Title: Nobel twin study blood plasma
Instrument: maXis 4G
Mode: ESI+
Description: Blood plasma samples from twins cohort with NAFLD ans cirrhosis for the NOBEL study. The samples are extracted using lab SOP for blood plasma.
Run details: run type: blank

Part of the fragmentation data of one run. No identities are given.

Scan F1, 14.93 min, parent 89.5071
-----
(77.9988 14),
(86.0071 4),
(87.0044 100)
-----

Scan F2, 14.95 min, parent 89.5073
-----
(77.9992 20),
(81.9369 5),
(82.9976 4),
(86.0068 9),
(87.0047 100),
(88.0061 4)
-----

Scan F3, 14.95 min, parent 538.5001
-----
(225.0376 9),
(300.3557 9),
(471.4117 9),
(483.7436 10),
(494.4474 10),
(498.4874 20),
(500.9957 24),
(501.4435 11),
(507.4948 22),
(510.0049 100),
(518.7970 10),
(519.0067 77),
(519.5159 12),
(538.5009 14)
-----

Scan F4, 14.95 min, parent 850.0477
-----
(175.9896 13),
(236.9585 4),
(245.9395 5),
(299.9263 5),
(319.9378 7),
(431.9547 7),
(471.9582 5),
(543.9597 21),
(563.9677 5),
(655.9805 4),
(675.9766 9),
(807.9980 100),
(809.0025 7),
(850.0457 72)
-----

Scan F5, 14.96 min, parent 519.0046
-----
(236.9488 15),
(250.9095 12),
(258.9356 13),
(259.8040 12),
(280.8040 11),
(358.2999 11),
(432.3600 12),
(444.3533 14),
(447.7776 15),
(480.4756 38),
(489.4852 43),
(498.4927 88),
(498.9955 24),
(507.4973 100)
-----

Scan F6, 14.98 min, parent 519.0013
-----
(351.7428 12),
(379.2296 11),
(443.2386 14),
(480.8510 13),
(484.8521 11),
(498.4914 68),
(498.9910 30),
(507.4958 69),
(508.0023 25),
(509.9979 100),
(510.2237 11),
(510.5091 22),
(516.5067 20),
(519.0083 46)
-----

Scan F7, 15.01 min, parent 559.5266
-----
(151.9815 28),
(490.8127 26),
(510.0045 46),
(517.9818 46),
(518.9920 35),
(527.0049 47),
(535.9983 32),
(538.5004 100),
(539.0054 36),
(539.4980 40),
(547.5017 46),
(548.0127 67),
(548.4928 47),
(549.5057 42)
-----
